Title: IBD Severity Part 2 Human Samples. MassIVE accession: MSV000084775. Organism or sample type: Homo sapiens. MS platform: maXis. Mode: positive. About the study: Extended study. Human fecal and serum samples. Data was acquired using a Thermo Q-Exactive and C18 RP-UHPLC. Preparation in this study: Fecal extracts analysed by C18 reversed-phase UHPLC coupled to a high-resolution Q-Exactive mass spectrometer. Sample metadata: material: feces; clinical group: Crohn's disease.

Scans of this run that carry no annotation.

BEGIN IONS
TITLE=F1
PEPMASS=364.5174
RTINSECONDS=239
262.1249 100
251.0811 87
240.1124 77
277.0960 77
126.0928 73
220.0969 71
233.0780 69
321.1251 56
362.2352 52
196.0848 51
135.1162 50
216.0967 49
306.1527 48
207.0522 47
362.1633 46
150.0932 45
189.0431 43
221.0995 42
174.0947 41
359.1892 41
231.0442 40
331.1776 40
133.0856 40
179.1059 39
296.0959 39
258.0703 38
252.0840 38
152.0620 34
END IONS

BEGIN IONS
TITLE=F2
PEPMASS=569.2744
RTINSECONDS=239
546.2789 100
538.2988 87
546.7791 68
538.7972 37
180.1024 25
547.2769 18
165.0855 11
567.2447 9
277.0963 8
567.3435 8
377.1463 7
303.1730 7
566.2224 6
233.0726 6
429.1597 6
469.1727 6
525.2490 6
536.3071 6
133.0835 6
321.1205 6
554.1825 6
551.2650 6
447.0331 5
477.2011 5
262.1224 5
305.1871 5
321.1780 5
372.1163 5
END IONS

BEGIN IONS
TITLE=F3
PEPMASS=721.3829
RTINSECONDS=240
721.3910 100
718.3793 19
718.8885 13
133.0846 12
719.3871 8
177.1109 8
89.0583 5
131.0706 4
293.1878 3
719.1992 3
210.1051 2
155.0695 2
719.2674 2
718.2621 2
653.7091 2
637.2357 2
401.1725 2
579.2097 2
265.1634 2
503.3154 2
696.2737 2
710.3977 2
81.0319 2
647.1298 2
669.2817 2
718.3159 2
163.0746 2
221.1378 2
END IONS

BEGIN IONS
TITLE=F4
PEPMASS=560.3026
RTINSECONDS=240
560.3095 100
557.3010 4
557.8023 2
133.0859 2
558.3060 1
89.0595 1
166.0898 1
144.0762 1
177.1124 1
188.1034 1
END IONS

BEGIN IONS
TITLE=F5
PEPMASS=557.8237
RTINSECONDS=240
133.0851 100
144.0768 77
166.0898 66
89.0594 58
188.1032 58
177.1116 49
210.1163 26
549.3132 23
221.1371 18
549.8217 15
254.1415 13
232.1290 13
180.1023 10
87.0446 9
265.1653 9
175.0953 7
122.0627 7
276.1538 7
556.2595 7
END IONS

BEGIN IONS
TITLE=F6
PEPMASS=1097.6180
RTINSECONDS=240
1097.6304 100
1093.6794 2
133.0839 1
1076.6658 1
1094.4052 1
611.3372 1
492.1175 1
1017.3789 1
1094.6798 1
373.1332 1
294.1545 1
END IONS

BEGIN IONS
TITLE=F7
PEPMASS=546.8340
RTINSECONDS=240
133.0854 100
89.0593 69
144.0768 67
166.0899 66
177.1116 55
188.1029 36
221.1378 27
545.2858 22
210.1156 13
232.1288 10
265.1645 8
131.0695 7
155.0991 7
87.0434 6
283.1751 5
309.1880 5
102.0669 5
90.0622 4
199.1242 4
117.0904 4
178.1160 4
124.0798 4
175.0944 4
134.0872 4
254.1391 3
349.1839 3
419.2273 3
122.0623 3
END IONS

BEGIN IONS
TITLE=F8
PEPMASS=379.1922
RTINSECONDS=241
379.1979 100
240.1144 21
251.0813 19
233.0710 18
218.0985 18
174.0721 14
262.1305 12
277.0967 11
196.0855 11
284.1374 10
89.0597 8
359.1881 8
303.1151 7
161.0668 7
306.1506 7
321.1246 6
207.0536 6
227.1012 6
293.1434 6
376.7083 6
133.0858 5
365.1471 5
120.0466 5
145.0154 5
234.1482 5
350.1734 5
337.1043 5
137.0628 4
END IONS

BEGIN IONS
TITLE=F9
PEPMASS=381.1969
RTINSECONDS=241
379.1946 100
262.1237 21
251.0798 21
277.0962 20
240.1145 12
321.1190 12
233.0693 11
218.1023 10
207.0527 8
306.1507 8
303.1115 8
174.0735 7
278.1018 7
249.1276 7
359.1857 6
89.0588 6
246.1070 5
124.0754 5
133.0863 5
145.0183 5
365.1508 4
137.0579 4
163.0293 4
161.0630 4
263.0789 4
129.0516 4
167.0302 4
261.0464 4
END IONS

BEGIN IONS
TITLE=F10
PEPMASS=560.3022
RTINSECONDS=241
560.3094 100
557.3027 4
557.8018 2
133.0855 2
144.0767 1
166.0896 1
89.0594 1
177.1127 1
558.3057 1
188.1031 1
END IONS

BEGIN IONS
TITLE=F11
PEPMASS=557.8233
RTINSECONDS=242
133.0854 100
144.0764 51
89.0593 51
177.1112 44
166.0895 41
188.1028 40
210.1158 22
221.1380 18
549.3195 14
180.1012 14
232.1265 12
131.0710 9
155.1005 8
254.1434 8
103.0394 8
276.1551 7
555.2949 7
80.0541 6
199.1236 6
90.0628 6
102.0678 6
178.1150 6
463.2397 6
124.0804 5
168.1028 5
END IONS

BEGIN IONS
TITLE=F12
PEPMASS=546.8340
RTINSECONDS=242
133.0853 100
144.0762 71
89.0592 70
177.1116 58
166.0896 47
188.1028 41
221.1385 24
210.1139 19
545.2837 16
180.1018 8
175.0949 8
283.1750 6
102.0673 6
155.0984 6
122.0632 6
265.1646 5
199.1249 5
90.0623 5
131.0683 5
309.1879 5
117.0900 5
232.1279 4
134.0902 4
331.1709 4
178.1153 4
124.0776 3
287.1453 3
199.0921 3
END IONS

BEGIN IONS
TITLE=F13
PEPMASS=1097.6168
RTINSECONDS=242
1097.6261 100
177.1092 4
1093.6744 3
1094.3518 3
180.0994 2
535.2000 2
685.2840 2
857.9066 2
1062.0474 2
713.2683 2
END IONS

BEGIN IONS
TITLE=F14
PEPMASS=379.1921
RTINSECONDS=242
277.0919 100
196.0887 64
180.0976 50
321.1185 48
355.0500 43
207.0583 41
130.0864 41
240.1121 39
303.1591 39
364.1333 39
89.0586 39
121.0626 39
234.1478 37
337.1090 36
360.1877 35
377.1383 35
233.0729 33
236.0936 33
218.1003 33
58.0406 32
315.1628 32
252.0837 31
262.1238 31
311.1773 31
314.6691 30
328.1658 30
195.0872 29
133.0776 29
END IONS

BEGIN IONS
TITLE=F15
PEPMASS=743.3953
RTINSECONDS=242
743.4050 100
740.3978 21
740.8992 15
133.0854 12
741.4145 8
732.4070 5
741.2949 5
177.1109 5
740.2993 5
543.1449 4
126.0936 4
304.1703 4
286.1414 4
393.2190 4
525.2755 4
210.1152 4
725.3704 3
733.4078 3
578.1766 3
723.2210 3
426.1794 3
732.9143 3
735.8172 3
349.1859 3
563.2144 3
609.3039 3
724.3412 3
728.3115 3
END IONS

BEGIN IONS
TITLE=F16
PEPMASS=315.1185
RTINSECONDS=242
123.0438 100
107.0486 39
149.0601 36
256.0764 22
159.0807 18
144.0565 17
121.0643 13
161.0584 10
169.0648 10
147.0800 10
120.0830 8
150.0621 7
162.0622 7
124.0438 6
95.0479 6
284.0944 6
175.0740 6
160.0842 5
187.0728 5
131.0866 5
203.0739 5
122.0664 5
132.0826 5
257.1276 5
257.0443 4
129.0675 4
206.1184 4
228.0365 4
END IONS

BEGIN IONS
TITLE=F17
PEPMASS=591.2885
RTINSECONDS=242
568.2894 100
560.3112 63
568.7905 55
466.2281 44
180.1022 42
560.8137 40
561.3016 27
569.3004 25
89.0601 24
589.3042 24
589.2570 22
126.0900 19
557.3035 16
588.2786 16
589.2257 16
467.2477 15
583.2454 13
474.1426 13
520.6371 13
293.1825 13
574.2540 12
560.6107 12
177.1131 11
589.1588 11
588.2302 11
568.1244 11
561.1971 11
195.0592 10
END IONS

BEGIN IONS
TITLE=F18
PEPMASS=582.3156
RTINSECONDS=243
582.3223 100
579.3140 4
579.8156 2
133.0857 2
89.0590 1
144.0771 1
166.0898 1
580.3209 1
177.1117 1
188.1025 1
210.1157 1
END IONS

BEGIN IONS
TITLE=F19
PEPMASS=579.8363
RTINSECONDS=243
133.0858 100
144.0762 98
188.1021 67
166.0900 64
89.0594 59
210.1165 41
177.1127 40
221.1362 29
571.3303 25
232.1302 24
254.1432 16
134.0873 12
572.3333 11
571.8307 11
180.1015 9
END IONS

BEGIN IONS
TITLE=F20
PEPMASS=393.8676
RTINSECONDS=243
393.8714 100
218.0999 11
233.0699 9
196.0865 7
251.0817 6
262.1276 6
240.1133 5
174.0745 5
161.0637 4
89.0593 4
365.1487 4
277.0966 4
321.1210 4
250.1104 3
391.1796 3
126.0888 3
207.0559 3
302.1472 2
117.0904 2
84.0817 2
177.1120 2
303.1092 2
366.1511 2
END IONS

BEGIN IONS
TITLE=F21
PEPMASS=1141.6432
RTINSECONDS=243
1141.6553 100
1120.6954 2
635.3065 1
466.1772 1
294.1873 1
658.3007 1
1137.7112 1
END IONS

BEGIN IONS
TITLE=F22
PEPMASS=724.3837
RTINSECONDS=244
724.3911 100
599.3090 40
600.3095 15
601.3152 11
474.2268 10
180.0977 6
721.3868 6
89.0594 4
168.1009 4
721.8937 4
133.0853 3
475.2240 3
722.3893 3
307.1339 3
596.2416 3
607.2856 3
126.0917 3
422.1741 3
139.0375 2
288.1309 2
613.2339 2
463.1426 2
464.1371 2
677.3283 2
547.2044 2
683.3046 2
416.1053 2
255.0761 2
END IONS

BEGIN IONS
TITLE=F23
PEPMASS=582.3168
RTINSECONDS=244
582.3224 100
133.0855 13
89.0595 7
177.1117 7
579.3135 3
124.0804 3
579.8148 3
155.0987 2
221.1369 2
166.0891 1
102.0669 1
146.0943 1
87.0432 1
144.0765 1
580.3202 1
80.0544 1
199.1254 1
131.0695 1
188.1026 1
175.0958 1
178.1157 1
134.0892 1
90.0628 1
265.1628 1
180.1009 1
END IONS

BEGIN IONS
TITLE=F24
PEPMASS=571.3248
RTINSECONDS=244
133.0853 100
144.0764 73
166.0895 67
177.1121 56
89.0589 56
188.1027 39
232.1285 24
210.1154 18
221.1397 15
134.0886 14
254.1404 8
265.1643 8
180.0999 8
155.0989 6
178.1109 6
569.2392 6
375.1984 5
569.2977 5
175.0947 5
283.1722 5
199.1236 4
393.2035 4
135.1007 4
568.2963 4
463.2558 4
305.1876 4
122.0636 3
181.1029 3
END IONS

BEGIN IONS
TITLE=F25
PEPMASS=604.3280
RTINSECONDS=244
604.3355 100
601.3258 3
601.8310 2
133.0850 2
166.0896 2
188.1035 1
144.0758 1
177.1118 1
602.3367 1
232.1283 1
89.0591 1
210.1156 1
555.2455 1
593.3436 1
254.1413 1
END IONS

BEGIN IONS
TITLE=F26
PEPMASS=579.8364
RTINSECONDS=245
133.0855 100
177.1122 47
89.0591 46
124.0799 26
155.0985 24
102.0671 15
221.1381 15
146.0934 11
199.1252 10
131.0701 7
80.0542 7
87.0432 6
188.1030 6
166.0902 6
168.1062 6
117.0907 5
175.0948 5
144.0762 5
134.0885 4
164.1048 3
180.0995 3
111.0721 3
90.0636 3
210.1158 3
219.1228 3
243.1535 3
73.0641 3
309.1884 3
END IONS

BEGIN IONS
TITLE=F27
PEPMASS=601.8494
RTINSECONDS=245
133.0859 100
166.0895 81
144.0768 76
177.1113 58
89.0587 54
188.1025 51
210.1157 39
232.1294 26
254.1425 22
221.1375 19
593.3448 18
283.1744 13
276.1538 13
600.3043 12
593.8414 11
555.2469 9
117.0919 8
298.1710 8
134.0888 8
265.1660 7
180.1021 6
END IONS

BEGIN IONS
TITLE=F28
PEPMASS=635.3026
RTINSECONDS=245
510.2229 100
604.3342 57
635.3084 38
511.2258 35
604.8362 24
612.3169 23
343.1278 19
612.8185 14
277.0941 10
605.3392 9
180.1019 8
590.3021 6
613.3187 5
233.0711 4
512.2303 4
601.3235 4
605.8314 3
344.1310 3
126.0896 3
259.0934 3
632.2452 3
251.0780 3
480.2428 3
513.2367 3
168.1046 2
219.0642 2
END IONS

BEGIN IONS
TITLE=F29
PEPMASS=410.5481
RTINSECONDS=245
408.8808 100
89.0592 11
277.0944 8
251.0808 8
233.0702 8
240.1121 6
393.8669 6
144.0772 6
133.0869 6
207.0529 5
218.0978 5
394.2003 5
284.1321 5
321.1204 5
111.0413 4
262.1284 4
259.0842 4
306.1483 4
408.2021 4
126.0912 3
177.1110 3
198.0815 3
386.1108 3
392.1109 3
188.1051 2
393.1589 2
166.0848 2
202.1520 2
END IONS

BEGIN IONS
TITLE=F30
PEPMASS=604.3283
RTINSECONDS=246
604.3358 100
601.3260 4
601.8289 2
133.0852 2
166.0898 2
144.0762 2
89.0590 1
188.1026 1
602.3293 1
177.1134 1
210.1165 1
END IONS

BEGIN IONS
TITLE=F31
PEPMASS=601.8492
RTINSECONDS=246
133.0853 100
166.0892 54
89.0593 49
177.1122 41
188.1032 34
144.0765 30
210.1147 25
232.1296 18
221.1366 17
254.1407 17
593.3486 11
124.0800 10
155.0987 10
134.0897 9
600.2875 6
265.1659 6
199.1245 6
593.8518 5
283.1707 5
331.1709 5
117.0912 5
END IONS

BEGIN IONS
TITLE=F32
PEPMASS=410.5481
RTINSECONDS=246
408.8811 100
133.0841 17
89.0588 13
277.0955 13
177.1128 12
306.1521 10
218.0965 9
144.0737 8
180.0998 8
393.2059 7
251.0777 7
365.1358 6
233.0703 6
161.0638 6
321.1213 6
102.0664 6
166.0889 5
240.1136 5
90.0605 5
195.0656 5
408.2500 4
80.0530 4
391.1805 4
73.0659 4
394.1527 4
END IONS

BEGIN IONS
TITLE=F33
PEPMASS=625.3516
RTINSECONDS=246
622.0279 100
468.2497 94
593.3320 59
469.2527 35
344.1727 28
623.0306 26
594.3354 25
540.0063 16
343.1650 13
301.1543 9
466.2339 7
595.3389 7
470.2561 6
345.1758 6
467.2396 5
623.3389 5
133.0864 5
558.0173 4
623.8398 4
329.1516 4
477.9914 3
89.0599 3
591.3152 3
455.9892 3
144.0765 3
541.0084 3
180.1022 3
289.1548 3
END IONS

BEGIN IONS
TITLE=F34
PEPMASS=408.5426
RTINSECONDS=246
89.0592 100
133.0860 80
144.0770 65
177.1122 63
218.0993 44
126.0901 29
233.0689 28
393.8704 27
111.0696 26
124.0791 23
73.0285 21
102.0714 21
365.1458 20
246.0739 19
406.2062 19
80.0520 18
284.1390 18
87.0444 17
349.1733 17
196.0824 17
194.1188 16
END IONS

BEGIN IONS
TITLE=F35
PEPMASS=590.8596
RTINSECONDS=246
344.1728 100
468.2484 99
133.0852 84
469.2566 78
343.1655 77
144.0763 56
89.0590 50
166.0900 46
177.1122 42
188.1031 25
589.3087 18
470.2620 18
221.1382 14
210.1165 13
345.1774 12
232.1298 10
467.2411 9
466.2307 8
117.0904 6
175.0960 5
155.0979 5
131.0686 5
134.0869 5
283.1754 5
254.1410 4
569.3148 4
180.1024 4
122.0639 4
END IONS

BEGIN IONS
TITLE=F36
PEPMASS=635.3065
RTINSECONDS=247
510.2249 100
604.3371 87
604.8329 49
635.3054 37
343.1297 29
511.2270 27
605.3433 27
180.1030 25
89.0608 21
612.3169 19
612.8261 17
207.0529 14
633.2384 13
277.1014 11
120.0478 10
613.3162 8
484.1494 8
233.0701 8
512.2076 8
121.0449 7
168.1045 7
480.2291 7
111.0426 7
165.0547 7
169.1072 7
507.2662 7
619.1979 7
418.1497 7
END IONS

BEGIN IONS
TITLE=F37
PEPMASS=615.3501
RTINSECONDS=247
133.0855 100
166.0895 80
144.0761 74
177.1116 66
188.1033 57
89.0593 57
210.1156 27
221.1373 21
232.1280 19
254.1418 14
265.1640 10
309.1911 9
134.0885 9
276.1544 7
175.0958 7
178.1149 6
612.3270 6
199.1257 6
87.0434 6
283.1779 5
131.0686 5
117.0912 4
613.3375 3
90.0621 3
525.2867 3
611.8241 3
122.0632 3
419.2230 3
END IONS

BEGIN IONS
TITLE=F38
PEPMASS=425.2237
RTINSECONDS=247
423.2230 100
425.2282 82
89.0590 9
133.0846 7
180.1003 5
262.1233 4
218.0984 4
251.0796 3
196.0843 3
233.0678 3
277.0925 2
321.1233 2
111.0410 2
166.0903 2
END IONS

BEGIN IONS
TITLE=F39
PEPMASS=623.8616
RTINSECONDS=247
622.0292 100
593.3336 75
468.2490 32
594.3366 27
469.2520 10
166.0893 6
133.0855 6
144.0762 5
89.0592 4
188.1031 4
595.3379 3
177.1117 3
210.1159 3
344.1714 2
591.3180 2
END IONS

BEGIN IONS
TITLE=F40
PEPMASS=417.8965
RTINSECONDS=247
133.0843 100
89.0596 81
166.0891 70
295.1442 61
144.0760 52
221.1389 46
177.1115 46
196.0864 36
180.1018 31
188.1013 29
126.0886 27
174.0725 25
161.0614 25
137.0612 18
143.0658 18
287.1486 17
178.1158 16
233.0697 15
290.1030 15
131.0646 14
END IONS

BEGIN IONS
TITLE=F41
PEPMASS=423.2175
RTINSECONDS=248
423.2238 100
89.0595 7
177.1112 5
166.0912 4
420.7327 4
420.2340 4
233.0721 4
421.2333 4
408.8815 4
196.0848 4
321.1191 3
133.0895 3
296.1504 3
126.0907 3
218.1003 3
295.1485 3
144.0745 3
240.1113 2
137.0630 2
251.0833 2
161.0636 2
262.1327 2
277.0909 2
END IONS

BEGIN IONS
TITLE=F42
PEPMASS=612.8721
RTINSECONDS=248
133.0853 100
144.0762 66
89.0591 61
166.0895 58
188.1022 48
177.1120 45
210.1156 27
221.1381 22
611.3303 18
232.1293 16
595.3483 11
254.1406 9
593.3311 9
265.1664 8
175.0966 7
155.0975 6
276.1577 6
146.0923 6
131.0699 6
492.2424 6
87.0440 5
180.1026 5
124.0811 5
199.1261 4
117.0907 4
283.1727 4
178.1153 4
309.1915 4
END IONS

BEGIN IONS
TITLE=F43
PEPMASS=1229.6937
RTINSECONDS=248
1229.7078 100
595.3485 35
596.3477 11
593.3314 8
617.3283 6
633.2948 5
639.3174 4
1225.7603 3
1227.6476 3
597.3560 3
594.3312 3
640.3230 2
1226.6346 2
618.3366 2
177.1132 2
625.3653 2
1104.3625 2
1213.3920 2
END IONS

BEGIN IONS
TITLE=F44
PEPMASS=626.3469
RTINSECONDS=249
626.3496 100
593.3331 53
133.0856 30
468.2485 20
594.3365 20
177.1116 17
89.0592 13
623.0307 9
155.0984 7
221.1386 6
469.2551 6
595.3422 6
124.0796 5
102.0673 4
623.3442 4
146.0937 4
199.1245 4
623.8404 3
624.0361 3
166.0890 2
265.1655 2
87.0426 2
131.0699 2
175.0954 2
80.0534 2
243.1498 2
624.3445 2
168.1071 2
END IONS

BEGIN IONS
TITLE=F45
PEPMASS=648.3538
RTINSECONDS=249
648.3610 100
645.3526 4
133.0856 3
645.8700 2
166.0892 2
144.0765 2
89.0589 2
188.1031 2
210.1163 1
646.3804 1
177.1109 1
232.1304 1
637.3650 1
221.1382 1
END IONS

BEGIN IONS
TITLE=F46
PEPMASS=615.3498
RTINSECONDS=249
492.2474 100
133.0852 100
595.3494 99
166.0899 67
177.1114 61
144.0765 56
188.1023 55
89.0591 50
596.3486 36
493.2497 34
210.1153 31
221.1385 21
573.3424 20
508.2126 17
470.2633 16
232.1289 15
254.1433 15
327.1681 14
315.1644 11
276.1566 10
597.3510 10
199.1235 9
202.0823 9
613.3320 9
117.0905 9
490.2312 7
367.1627 7
509.2122 7
END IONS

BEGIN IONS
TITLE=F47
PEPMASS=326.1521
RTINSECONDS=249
126.0899 100
83.0858 58
326.1534 44
206.0467 24
202.0822 19
246.1075 19
323.1110 17
224.0537 16
156.0632 16
179.0670 16
211.0597 16
195.1146 15
309.0923 14
150.0571 13
END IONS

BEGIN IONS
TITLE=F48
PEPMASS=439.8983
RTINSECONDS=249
437.8978 100
439.9036 91
438.2325 55
177.1107 6
89.0593 5
144.0757 5
133.0852 4
277.0960 3
166.0896 3
233.0695 2
423.2212 2
END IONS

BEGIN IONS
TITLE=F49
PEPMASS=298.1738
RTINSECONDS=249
126.0916 100
83.0848 86
166.0862 85
285.1582 57
178.0854 39
152.0696 25
180.1011 21
272.1523 21
211.1245 18
212.1319 18
124.0766 17
271.1417 15
213.1380 14
160.0744 14
127.0953 12
286.1625 12
125.0802 10
122.0968 9
225.1358 9
98.0967 9
107.0848 8
167.0899 8
267.1476 8
270.1383 7
226.0413 7
84.0913 6
227.1510 6
56.9641 6
END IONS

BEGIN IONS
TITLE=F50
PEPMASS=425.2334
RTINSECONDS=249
133.0858 100
89.0595 89
177.1105 54
144.0759 44
124.0810 30
423.2270 26
102.0677 23
146.0936 21
221.1375 19
393.2099 18
73.0290 17
80.0539 13
134.0896 13
166.0884 12
87.0435 12
188.1030 11
168.1049 11
155.1027 8
349.1900 8
305.1559 7
423.1711 6
190.1180 6
131.0685 6
180.1036 5
423.1093 5
178.1159 5
401.1385 5
END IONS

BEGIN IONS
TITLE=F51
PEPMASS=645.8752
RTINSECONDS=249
133.0859 100
144.0751 92
166.0897 80
177.1122 70
188.1025 67
89.0596 61
210.1158 45
221.1385 32
254.1432 28
232.1299 26
637.3718 25
637.8732 19
276.1569 17
595.3484 14
309.1889 12
633.2993 11
175.0947 11
644.0119 11
131.0709 8
222.1387 8
298.1687 8
265.1656 7
END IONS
